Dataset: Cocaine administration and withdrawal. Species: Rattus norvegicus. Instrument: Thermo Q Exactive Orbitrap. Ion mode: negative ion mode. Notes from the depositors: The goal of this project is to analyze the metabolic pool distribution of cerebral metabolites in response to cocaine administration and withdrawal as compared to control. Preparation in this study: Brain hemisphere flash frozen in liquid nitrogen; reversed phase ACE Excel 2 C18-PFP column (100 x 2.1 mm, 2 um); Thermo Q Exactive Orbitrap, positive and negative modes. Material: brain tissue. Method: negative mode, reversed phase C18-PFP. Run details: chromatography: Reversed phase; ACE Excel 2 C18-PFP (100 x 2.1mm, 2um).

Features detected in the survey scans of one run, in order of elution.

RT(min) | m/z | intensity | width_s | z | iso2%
0.65 | 266.9 | 9.9e4 | 2 | - | -
0.65 | 236.1 | 8.4e4 | 2 | - | -
0.65 | 183.0 | 8.1e4 | 2 | - | -
0.65 | 228.9 | 5.7e4 | 2 | - | -
0.65 | 360.9 | 5.1e4 | 2 | - | -
0.65 | 382.1 | 5.1e4 | 2 | - | -
0.65 | 292.1 | 4.5e4 | 2 | - | -
0.66 | 145.0 | 8.6e5 | 3 | - | -
0.66 | 214.0 | 7.0e5 | 2 | 1 | 2
0.66 | 88.1 | 9.0e4 | 2 | - | -
0.66 | 283.0 | 4.4e4 | 3 | - | -
0.67 | 118.0 | 4.2e5 | 3 | - | -
0.68 | 332.1 | 1.9e5 | 3 | - | -
0.68 | 298.0 | 1.8e5 | 3 | 1 | 7
0.68 | 305.1 | 1.6e5 | 2 | 1 | -
0.68 | 286.0 | 9.7e4 | 3 | - | -
0.68 | 393.9 | 8.1e4 | 3 | - | -
0.68 | 401.0 | 6.4e4 | 3 | 1 | -
0.68 | 304.1 | 6.4e4 | 2 | - | -
0.68 | 278.9 | 5.6e4 | 3 | - | -
0.68 | 268.0 | 4.6e4 | 2 | - | -
0.68 | 179.0 | 1.9e6 | 2 | 1 | 2
0.68 | 186.1 | 6.5e5 | 2 | 1 | 5
0.68 | 325.0 | 3.0e5 | 2 | 1 | 7
0.68 | 119.0 | 2.4e5 | 2 | - | -
0.68 | 185.1 | 2.1e5 | 2 | - | -
0.68 | 161.0 | 1.8e5 | 3 | 1 | -
0.68 | 365.3 | 1.7e5 | 2 | - | -
0.68 | 113.1 | 1.5e5 | 2 | - | -
0.68 | 373.0 | 1.4e5 | 4 | 1 | 17
0.68 | 117.0 | 9.2e4 | 3 | - | -
0.68 | 404.0 | 9.0e4 | 3 | 1 | -
0.68 | 318.0 | 7.8e4 | 3 | 1 | -
0.68 | 143.0 | 7.0e4 | 3 | - | -
0.68 | 184.1 | 6.9e4 | 3 | - | -
0.68 | 260.9 | 6.8e4 | 4 | - | -
0.68 | 93.1 | 6.2e4 | 2 | - | -
0.68 | 92.0 | 6.1e4 | 2 | - | -
0.68 | 105.1 | 4.9e4 | 2 | - | -
0.68 | 149.1 | 4.8e4 | 3 | - | -
0.68 | 262.9 | 4.5e4 | 3 | - | -
0.69 | 366.1 | 4.4e5 | 2 | 1 | 8
0.69 | 89.0 | 4.3e5 | 2 | 1 | -
0.69 | 358.9 | 3.8e5 | 2 | 1 | -
0.69 | 101.0 | 1.6e5 | 3 | 1 | 12
0.69 | 396.9 | 9.2e4 | 3 | 1 | -
0.69 | 381.0 | 7.4e4 | 2 | - | -
0.69 | 372.3 | 6.8e4 | 2 | - | -
0.69 | 436.0 | 5.9e4 | 2 | 1 | -
0.69 | 307.1 | 4.8e4 | 3 | - | -
0.69 | 222.1 | 4.6e4 | 2 | - | -
0.70 | 164.0 | 4.2e5 | 2 | 1 | -
0.70 | 344.0 | 3.4e5 | 2 | 1 | 13
0.70 | 87.0 | 1.9e5 | 2 | - | -
0.70 | 351.1 | 1.3e5 | 2 | 1 | -
0.70 | 350.5 | 1.0e5 | 2 | - | -
0.70 | 128.0 | 3.3e5 | 2 | 1 | 11
0.70 | 308.1 | 1.7e5 | 2 | - | -
0.70 | 376.1 | 1.7e5 | 2 | 1 | 11
0.70 | 346.9 | 9.4e4 | 2 | 1 | 19
0.70 | 315.1 | 8.2e4 | 2 | 1 | -
0.70 | 353.3 | 6.6e4 | 2 | - | -
0.70 | 385.0 | 5.4e4 | 2 | - | -
0.71 | 357.1 | 1.1e5 | 2 | - | -
0.71 | 540.7 | 6.8e4 | 3 | 1 | -
0.72 | 173.1 | 2.7e5 | 2 | 1 | -
0.72 | 502.1 | 6.8e4 | 3 | - | -
0.72 | 708.2 | 5.9e4 | 2 | - | -
0.72 | 844.4 | 5.5e4 | 2 | - | -
0.72 | 167.0 | 5.7e6 | 2 | 1 | 1
0.72 | 335.0 | 1.7e6 | 2 | 1 | 2
0.73 | 154.0 | 5.2e5 | 2 | 1 | -
0.73 | 91.0 | 2.7e6 | 2 | 1 | -
0.73 | 134.9 | 2.8e5 | 2 | 1 | 4
0.74 | 509.0 | 4.5e5 | 2 | 1 | 5
0.74 | 496.1 | 1.9e5 | 3 | 1 | 4
0.74 | 161.0 | 1.6e5 | 3 | 1 | -
0.75 | 341.0 | 5.3e5 | 3 | 1 | 4
0.75 | 682.9 | 3.1e5 | 2 | 1 | 9
0.75 | 515.1 | 1.3e5 | 3 | 1 | -
0.75 | 221.1 | 6.1e4 | 3 | - | -
0.76 | 114.0 | 3.3e5 | 2 | 1 | -
0.76 | 682.4 | 4.8e4 | 3 | - | -
0.76 | 845.1 | 5.2e4 | 2 | 1 | 15
0.78 | 316.1 | 6.2e4 | 3 | 1 | 8
0.78 | 225.1 | 5.8e4 | 3 | 1 | -
0.81 | 253.1 | 1.8e6 | 2 | 1 | 2
0.81 | 507.0 | 2.2e5 | 2 | 1 | 6
0.81 | 427.1 | 1.5e5 | 2 | 1 | 4
0.82 | 173.1 | 1.9e5 | 3 | 1 | -
0.83 | 677.1 | 1.4e5 | 3 | 1 | 10
0.84 | 503.1 | 1.1e6 | 4 | 1 | 5
0.85 | 341.0 | 5.3e4 | 4 | 1 | -
0.86 | 389.1 | 1.4e5 | 2 | 1 | 5
0.87 | 116.0 | 3.5e5 | 2 | 1 | 1
0.87 | 197.1 | 4.3e4 | 2 | 1 | -
0.89 | 222.0 | 5.0e4 | 2 | 1 | -
0.90 | 179.0 | 1.7e5 | 2 | 1 | -
0.91 | 304.0 | 1.3e5 | 2 | 1 | 7
0.92 | 151.0 | 1.9e5 | 2 | 1 | -
0.92 | 235.1 | 4.7e4 | 2 | - | -
0.94 | 665.1 | 9.4e5 | 3 | 1 | 7
0.97 | 196.0 | 7.3e4 | 2 | 1 | -
0.99 | 415.2 | 2.3e5 | 4 | 1 | 4
1.01 | 665.1 | 7.5e5 | 3 | 1 | 7
1.01 | 283.1 | 6.8e4 | 2 | 1 | 2
1.03 | 305.0 | 8.6e4 | 2 | 1 | 3
1.05 | 181.0 | 1.2e5 | 3 | 1 | -
1.07 | 192.0 | 1.1e5 | 2 | 1 | 3
1.08 | 148.1 | 9.8e4 | 3 | 1 | -
1.08 | 151.0 | 5.6e5 | 2 | 1 | 5
1.09 | 979.1 | 2.1e5 | 2 | 1 | 16
1.10 | 349.2 | 1.2e5 | 2 | 1 | 5
1.10 | 357.1 | 5.5e4 | 3 | 1 | 12
1.10 | 976.0 | 5.2e4 | 2 | 1 | -
1.13 | 122.0 | 5.4e4 | 2 | 1 | -
1.14 | 165.0 | 4.8e4 | 4 | 1 | -
1.15 | 827.1 | 1.4e6 | 5 | 1 | 10
1.15 | 183.0 | 5.0e4 | 4 | - | -
1.19 | 346.1 | 5.9e4 | 2 | 1 | 5
1.25 | 168.0 | 5.9e4 | 2 | 1 | -
1.30 | 989.1 | 1.6e6 | 4 | 1 | 13
1.31 | 223.0 | 1.2e5 | 2 | 1 | 3
1.32 | 242.0 | 1.3e5 | 2 | - | -
1.34 | 575.3 | 4.9e4 | 2 | 1 | -
1.38 | 236.1 | 7.6e4 | 1 | 1 | 3
1.38 | 818.4 | 4.9e5 | 2 | 1 | -
1.38 | 130.1 | 2.9e5 | 2 | 1 | 1
1.38 | 737.4 | 1.6e5 | 3 | - | -
1.39 | 900.0 | 2.5e5 | 3 | - | -
1.40 | 899.4 | 4.6e5 | 2 | - | -
1.40 | 980.5 | 3.5e5 | 2 | 1 | 5
1.41 | 278.1 | 3.1e5 | 2 | 1 | 3
1.41 | 557.0 | 2.0e5 | 2 | 1 | 6
1.41 | 318.1 | 1.3e5 | 2 | 1 | 7
1.42 | 521.9 | 2.2e5 | 1 | - | -
1.43 | 243.0 | 9.6e5 | 2 | 1 | 2
1.43 | 486.9 | 5.3e5 | 2 | 1 | 4
1.43 | 111.0 | 5.2e5 | 2 | - | -
1.43 | 393.0 | 1.2e5 | 2 | 1 | 12
1.43 | 377.0 | 6.2e4 | 2 | 1 | 5
1.44 | 133.0 | 7.8e5 | 2 | 1 | 1
1.45 | 130.0 | 4.2e5 | 2 | 1 | -
1.45 | 179.1 | 6.3e4 | 1 | 1 | 5
1.46 | 462.1 | 6.2e4 | 2 | 1 | 7
1.46 | 310.0 | 4.8e4 | 2 | 1 | 10
1.46 | 218.1 | 1.6e6 | 2 | 1 | 2
1.46 | 437.0 | 3.7e5 | 2 | 1 | 4
1.48 | 232.0 | 7.0e4 | 2 | 1 | 5
1.48 | 257.1 | 6.1e4 | 2 | 1 | -
1.49 | 384.2 | 6.8e4 | 2 | 1 | -
1.50 | 247.1 | 8.6e4 | 2 | 1 | 7
1.51 | 443.2 | 2.1e5 | 2 | 1 | 5
1.53 | 314.2 | 6.3e4 | 2 | 1 | -
1.54 | 216.0 | 5.9e4 | 2 | 1 | -
1.55 | 405.1 | 2.7e5 | 2 | 1 | 4
1.55 | 811.0 | 6.3e4 | 2 | 1 | 11
1.56 | 673.2 | 1.8e5 | 1 | 1 | 9
1.57 | 267.1 | 3.2e6 | 2 | 1 | 2
1.57 | 535.0 | 5.8e5 | 2 | 1 | 4
1.57 | 802.8 | 3.5e5 | 2 | 1 | 10
1.57 | 275.1 | 1.7e5 | 2 | 1 | 4
1.57 | 135.0 | 6.9e4 | 2 | 1 | -
1.57 | 802.1 | 5.9e4 | 3 | - | -
1.58 | 697.0 | 1.1e5 | 1 | 1 | 9
1.59 | 429.2 | 1.4e5 | 2 | 1 | 4
1.60 | 283.1 | 1.2e5 | 3 | 1 | 3
1.60 | 380.2 | 1.9e5 | 2 | 1 | 4
1.61 | 412.1 | 9.2e4 | 1 | 1 | 8
1.62 | 282.1 | 8.8e5 | 2 | - | -
1.62 | 565.1 | 8.5e4 | 2 | 1 | -
1.62 | 203.0 | 8.1e4 | 1 | 1 | 7
1.62 | 848.0 | 7.3e4 | 2 | 1 | 13
1.62 | 170.0 | 4.4e4 | 2 | - | -
1.68 | 274.1 | 7.2e4 | 2 | 1 | 5
1.68 | 210.0 | 1.0e5 | 2 | 1 | -
1.68 | 933.4 | 5.4e4 | 2 | 1 | 12
1.70 | 176.0 | 5.8e4 | 4 | 1 | 3
1.72 | 369.2 | 2.0e5 | 2 | 1 | 3
1.73 | 238.1 | 1.1e5 | 2 | 1 | -
1.76 | 410.1 | 7.4e4 | 2 | 1 | 4
1.77 | 416.2 | 9.5e4 | 2 | 1 | 11
1.77 | 279.1 | 5.2e4 | 2 | 1 | -
1.78 | 267.1 | 1.7e5 | 2 | 1 | 7
1.81 | 369.2 | 3.3e5 | 2 | 1 | 4
1.81 | 738.8 | 5.4e4 | 2 | 1 | -
1.81 | 661.9 | 5.0e4 | 1 | 1 | -
1.82 | 585.0 | 5.8e5 | 2 | 1 | 7
1.82 | 292.1 | 5.3e5 | 2 | 1 | 2
1.82 | 207.1 | 1.8e5 | 2 | - | -
1.82 | 584.4 | 8.6e4 | 3 | - | -
1.82 | 202.1 | 5.4e4 | 2 | 1 | 3
1.82 | 190.1 | 4.8e4 | 2 | 1 | -
1.85 | 233.0 | 4.7e5 | 2 | 1 | 6
1.85 | 243.1 | 5.3e4 | 2 | 1 | -
1.86 | 296.1 | 8.2e4 | 2 | 1 | -
1.86 | 364.2 | 7.2e4 | 2 | 1 | -
1.89 | 411.1 | 5.8e4 | 2 | 1 | -
1.91 | 453.3 | 6.1e4 | 2 | 1 | 7
1.93 | 172.1 | 1.1e6 | 2 | 1 | 1
1.93 | 171.1 | 7.0e4 | 2 | - | -
1.93 | 715.3 | 5.0e4 | 2 | - | -
1.94 | 549.2 | 4.4e4 | 2 | 1 | -
1.95 | 369.1 | 7.1e4 | 3 | 1 | 4
1.96 | 274.0 | 6.4e5 | 2 | 1 | 7
1.96 | 164.0 | 5.1e5 | 2 | 1 | 1
1.97 | 434.1 | 6.3e4 | 2 | 1 | 10
1.98 | 217.0 | 1.3e5 | 2 | - | -
1.98 | 222.0 | 8.0e4 | 2 | 1 | -
1.99 | 266.0 | 7.8e4 | 2 | 1 | 8
2.00 | 134.0 | 4.5e4 | 2 | 1 | -
2.01 | 680.2 | 5.2e4 | 3 | 1 | -
2.03 | 345.1 | 1.2e5 | 2 | 1 | 6
2.05 | 313.1 | 7.8e4 | 2 | 1 | -
2.07 | 258.1 | 1.7e5 | 2 | 1 | 6
2.07 | 173.0 | 1.1e5 | 2 | 1 | 26
2.07 | 235.1 | 6.5e4 | 2 | - | -
2.08 | 518.2 | 4.3e5 | 2 | 1 | 5
2.08 | 777.1 | 5.8e4 | 2 | 1 | 23
2.12 | 188.0 | 5.4e5 | 2 | 1 | 1
2.12 | 326.1 | 1.5e5 | 2 | 1 | -
2.12 | 144.0 | 8.9e4 | 2 | 1 | -
2.12 | 515.0 | 8.2e4 | 2 | 1 | 7
2.15 | 518.2 | 7.6e4 | 2 | 1 | -
2.15 | 874.9 | 9.2e4 | 2 | 1 | 12
2.15 | 683.0 | 4.5e4 | 3 | 1 | 18
2.16 | 712.9 | 1.0e6 | 2 | 1 | 10
2.16 | 712.2 | 2.0e5 | 2 | - | -
2.17 | 356.1 | 1.9e6 | 2 | 1 | 3
2.17 | 722.0 | 2.2e5 | 2 | 1 | 10
2.17 | 194.1 | 5.8e4 | 2 | 1 | -
2.17 | 751.9 | 5.6e4 | 2 | 1 | 17
2.17 | 208.1 | 3.1e6 | 2 | 1 | 2
2.17 | 564.8 | 5.7e5 | 2 | 1 | 10
2.17 | 395.2 | 5.6e4 | 2 | 1 | -
2.17 | 731.2 | 5.2e4 | 2 | 1 | -
2.18 | 417.1 | 7.1e5 | 2 | 1 | 7
2.18 | 365.1 | 4.2e5 | 2 | 1 | 4
2.18 | 207.2 | 3.3e5 | 2 | - | -
2.18 | 416.2 | 2.4e5 | 2 | - | -
2.18 | 573.9 | 2.0e5 | 2 | 1 | -
2.18 | 439.3 | 7.2e4 | 2 | 1 | 7
2.19 | 549.2 | 1.2e5 | 2 | 1 | 16
2.19 | 412.1 | 3.1e5 | 2 | 1 | 5
2.19 | 272.1 | 1.4e5 | 2 | 1 | 5
2.19 | 411.1 | 5.7e4 | 2 | - | -
2.20 | 203.1 | 2.4e6 | 2 | 1 | 1
2.20 | 407.0 | 7.6e5 | 2 | 1 | 4
2.20 | 544.1 | 3.1e5 | 2 | 1 | 7
2.20 | 429.2 | 1.1e5 | 3 | 1 | 5
2.20 | 427.2 | 8.4e4 | 2 | 1 | -
2.21 | 633.2 | 7.0e4 | 2 | 1 | 24
2.21 | 839.2 | 4.5e4 | 2 | 1 | 27
2.21 | 222.1 | 5.8e4 | 2 | 1 | -
2.21 | 258.1 | 5.7e4 | 2 | 1 | -
2.21 | 241.2 | 5.5e4 | 2 | 1 | 10
2.24 | 356.2 | 2.4e5 | 2 | 1 | -
2.24 | 712.9 | 6.1e4 | 1 | 1 | 16
2.28 | 249.1 | 2.2e5 | 2 | 1 | 2
2.28 | 499.0 | 4.9e4 | 2 | 1 | 9
2.28 | 701.6 | 4.5e4 | 2 | 1 | -
2.30 | 176.0 | 2.3e5 | 2 | 1 | -
2.32 | 194.0 | 6.4e5 | 2 | 1 | 2
2.39 | 389.1 | 4.5e4 | 2 | 1 | 11
2.41 | 444.1 | 8.6e4 | 2 | 1 | 5
2.43 | 851.2 | 8.6e4 | 2 | 1 | 13
2.44 | 322.1 | 5.0e4 | 2 | 1 | 4
2.46 | 231.1 | 9.0e4 | 2 | 1 | -
2.51 | 380.1 | 6.1e4 | 2 | 1 | 6
2.53 | 822.6 | 9.7e4 | 2 | 1 | 6
2.59 | 309.1 | 7.8e4 | 3 | 1 | 4
2.62 | 414.1 | 1.9e5 | 3 | 1 | 5
2.63 | 858.2 | 1.6e5 | 2 | - | -
2.63 | 422.1 | 6.0e4 | 5 | - | -
2.64 | 389.2 | 3.6e5 | 2 | 1 | 7
2.67 | 886.7 | 4.4e4 | 2 | - | -
2.69 | 225.2 | 6.8e4 | 21 | - | -
2.73 | 446.2 | 6.9e4 | 2 | 1 | 11
2.74 | 401.2 | 1.3e5 | 4 | - | -
2.74 | 414.1 | 3.7e5 | 2 | 1 | 5
2.74 | 814.9 | 1.1e5 | 2 | 1 | 14
2.75 | 187.0 | 1.3e5 | 2 | 1 | 5
2.78 | 400.2 | 6.0e5 | 2 | - | -
2.78 | 800.9 | 1.7e5 | 2 | 1 | 12
2.78 | 422.1 | 4.6e4 | 5 | - | -
2.80 | 797.6 | 8.6e4 | 4 | - | -
2.84 | 739.1 | 1.6e5 | 2 | 1 | -
2.91 | 471.2 | 1.3e5 | 2 | 1 | 11
2.91 | 396.3 | 1.2e5 | 2 | - | -
2.91 | 419.1 | 1.1e5 | 2 | 1 | -
2.91 | 820.9 | 8.1e4 | 2 | 1 | -
2.91 | 421.1 | 5.8e4 | 2 | - | -
2.91 | 618.2 | 5.4e4 | 2 | - | -
2.91 | 822.8 | 5.3e4 | 3 | 1 | -
2.91 | 620.2 | 5.1e4 | 2 | 1 | -
2.91 | 198.0 | 5.1e6 | 2 | 1 | -
2.91 | 200.0 | 1.7e6 | 2 | 1 | 1
2.91 | 396.9 | 8.5e5 | 2 | 1 | -
2.91 | 398.8 | 6.0e5 | 2 | 1 | 21
2.91 | 818.9 | 1.1e5 | 2 | 1 | -
2.91 | 823.1 | 5.5e4 | 3 | 1 | -
2.91 | 181.0 | 5.3e4 | 2 | - | -
2.93 | 736.1 | 1.4e5 | 2 | 1 | -
2.93 | 444.0 | 5.3e4 | 1 | 1 | 20
2.93 | 738.1 | 4.7e4 | 2 | 1 | -
2.93 | 360.1 | 7.7e5 | 4 | 1 | -
2.93 | 362.1 | 3.0e5 | 3 | 1 | 4
2.93 | 898.0 | 8.0e4 | 2 | 1 | -
2.93 | 537.1 | 7.1e4 | 2 | 1 | 13
2.93 | 991.1 | 5.3e4 | 2 | 1 | -
2.93 | 371.1 | 4.5e4 | 2 | 1 | -
2.93 | 270.0 | 4.5e4 | 3 | - | -
2.94 | 720.9 | 4.4e5 | 3 | 1 | -
2.94 | 245.1 | 2.8e5 | 2 | 1 | 2
2.94 | 605.9 | 1.7e5 | 2 | 1 | -
2.94 | 607.9 | 6.6e4 | 2 | 1 | 3
2.95 | 723.0 | 2.7e5 | 3 | 1 | 22
2.96 | 888.7 | 6.0e4 | 2 | 1 | 9
2.96 | 743.1 | 5.1e4 | 4 | 1 | -
2.96 | 745.2 | 5.0e4 | 4 | 1 | -
3.00 | 735.9 | 7.9e4 | 2 | 1 | -
3.02 | 255.1 | 6.4e5 | 2 | 1 | 2
3.02 | 750.9 | 2.6e5 | 2 | 1 | 17
3.02 | 375.2 | 5.6e4 | 2 | 1 | -
3.03 | 350.1 | 7.3e4 | 2 | 1 | 5
3.03 | 726.0 | 5.9e4 | 2 | 1 | 17
3.08 | 530.9 | 1.7e5 | 2 | 1 | 14
3.09 | 265.1 | 6.6e5 | 2 | 1 | 7
3.09 | 970.3 | 4.8e4 | 3 | 1 | 12
3.10 | 293.1 | 1.8e5 | 2 | 1 | 7
3.14 | 226.0 | 1.3e5 | 2 | 1 | -
3.14 | 228.0 | 4.6e4 | 2 | - | -
3.14 | 242.0 | 1.0e6 | 2 | 1 | -
3.14 | 244.0 | 9.5e5 | 2 | 1 | 1
3.14 | 486.8 | 2.7e5 | 2 | 1 | -
3.14 | 484.8 | 1.8e5 | 2 | 1 | -
3.14 | 488.8 | 1.6e5 | 2 | 1 | 4
3.14 | 509.0 | 7.1e4 | 3 | 1 | -
3.14 | 507.0 | 4.5e4 | 2 | 1 | -
3.15 | 511.0 | 5.1e4 | 2 | 1 | 6
3.16 | 528.3 | 1.0e5 | 2 | 1 | 9
3.28 | 337.0 | 1.2e5 | 2 | 1 | 3
3.39 | 935.2 | 5.1e4 | 2 | 1 | -
3.46 | 895.1 | 2.5e5 | 2 | 1 | 4
3.46 | 850.7 | 1.5e5 | 3 | 1 | -
3.46 | 952.2 | 1.2e5 | 2 | 1 | 3
3.53 | 849.7 | 7.7e4 | 2 | - | -
3.54 | 774.3 | 4.3e4 | 3 | - | -
3.59 | 798.9 | 1.0e5 | 3 | - | -
3.62 | 451.4 | 1.4e5 | 2 | 1 | 6
3.62 | 513.1 | 9.6e4 | 2 | 1 | 7
3.67 | 410.2 | 5.5e4 | 3 | 1 | 8
3.73 | 881.8 | 1.1e5 | 2 | 1 | -
3.74 | 881.4 | 6.3e4 | 4 | - | -
3.80 | 830.9 | 5.2e4 | 2 | - | -
3.83 | 457.2 | 6.4e4 | 2 | 1 | 14
3.84 | 665.8 | 7.7e4 | 2 | 1 | 2
3.90 | 796.0 | 7.4e4 | 3 | 1 | -
3.92 | 597.0 | 5.4e4 | 3 | - | -
3.93 | 647.7 | 6.3e4 | 2 | 1 | 5
4.07 | 355.2 | 7.4e4 | 2 | 1 | -
4.08 | 158.2 | 2.5e6 | 2 | 1 | 1
4.08 | 827.6 | 5.3e4 | 2 | - | -
4.08 | 157.2 | 3.4e5 | 2 | - | -
4.08 | 156.2 | 7.3e4 | 3 | - | -
4.11 | 487.3 | 9.5e5 | 2 | 1 | 5
4.11 | 243.2 | 2.9e5 | 2 | 1 | -
4.11 | 975.4 | 1.1e5 | 2 | 1 | 15
4.11 | 509.2 | 1.1e5 | 2 | 1 | 10
4.11 | 997.5 | 7.6e4 | 2 | 1 | 17
4.13 | 283.2 | 1.7e5 | 2 | 1 | 3
4.18 | 444.3 | 1.1e5 | 2 | 1 | -
4.23 | 446.3 | 4.9e4 | 2 | 1 | 7
4.40 | 285.2 | 4.3e5 | 2 | 1 | 3
4.46 | 444.3 | 6.6e4 | 2 | 1 | -
4.46 | 309.2 | 6.1e4 | 2 | 1 | 15
4.46 | 471.3 | 5.2e4 | 2 | 1 | -
4.52 | 471.3 | 9.5e4 | 2 | 1 | 6
4.53 | 333.2 | 2.0e5 | 2 | 1 | 4
4.61 | 157.1 | 6.7e4 | 2 | 1 | -
4.62 | 335.2 | 5.7e4 | 2 | 1 | -
4.63 | 239.2 | 8.4e4 | 2 | 1 | -
4.65 | 293.1 | 5.5e5 | 2 | 1 | 3
4.65 | 377.0 | 4.6e4 | 2 | 1 | 9
4.67 | 311.2 | 8.2e5 | 2 | 1 | 3
4.67 | 155.1 | 7.7e4 | 2 | - | -
4.67 | 333.2 | 6.5e4 | 2 | 1 | -
4.68 | 243.1 | 1.4e5 | 2 | 1 | 2
4.71 | 305.1 | 5.3e4 | 2 | 1 | -
4.74 | 422.2 | 4.9e4 | 2 | 1 | -
4.81 | 380.0 | 9.7e4 | 2 | 1 | -
4.81 | 382.0 | 5.4e4 | 2 | 1 | 25
4.82 | 422.3 | 1.1e5 | 2 | 1 | 9
4.86 | 999.8 | 6.6e4 | 2 | - | -
4.86 | 857.1 | 5.2e4 | 4 | 1 | 25
4.86 | 313.3 | 4.2e5 | 2 | 1 | 3
4.87 | 277.2 | 6.3e4 | 2 | 1 | -
4.87 | 213.1 | 4.5e4 | 2 | 1 | -
4.89 | 361.2 | 6.7e4 | 2 | 1 | -
4.89 | 394.3 | 5.4e4 | 2 | 1 | 10
